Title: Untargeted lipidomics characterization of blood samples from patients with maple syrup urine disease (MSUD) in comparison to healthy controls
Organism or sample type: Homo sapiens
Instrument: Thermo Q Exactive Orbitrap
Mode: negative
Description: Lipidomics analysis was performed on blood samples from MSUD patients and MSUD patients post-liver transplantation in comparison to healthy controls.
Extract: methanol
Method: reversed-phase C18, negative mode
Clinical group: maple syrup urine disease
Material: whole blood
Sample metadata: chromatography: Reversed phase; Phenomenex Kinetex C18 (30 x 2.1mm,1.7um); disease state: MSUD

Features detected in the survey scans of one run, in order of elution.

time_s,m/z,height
163,938.9865,2.9e4
163,578.3829,1.6e4
163,335.2957,1.4e5
163,828.5366,1.4e5
163,917.4792,1.3e5
163,508.2815,1.2e5
163,822.5287,1.1e5
163,784.4772,8.6e4
163,740.4881,5.9e4
163,714.4728,5.8e4
163,648.4619,5.1e4
163,789.4456,4.6e4
163,1123.0478,3.6e4
163,712.4592,2.2e4
164,828.4823,1.0e5
164,779.4715,4.3e4
164,964.5036,3.5e4
164,844.5695,3.3e4
164,1137.6902,5.2e4
164,749.5459,4.2e4
164,715.4927,2.5e4
164,776.4929,6.9e4
164,475.2464,5.1e4
164,734.9131,4.7e4
164,713.4775,3.8e4
164,299.2589,3.3e4
164,585.3989,2.1e4
164,811.5333,2.0e4
165,1241.0520,2.0e5
165,940.4809,1.6e5
165,804.5446,9.7e4
165,818.5552,6.4e4
165,171.0653,6.2e4
165,825.5482,5.8e4
165,880.5710,5.5e4
165,970.4926,4.6e4
165,553.3749,4.5e4
165,465.3583,3.5e4
165,161.0992,3.1e4
165,958.5999,2.9e4
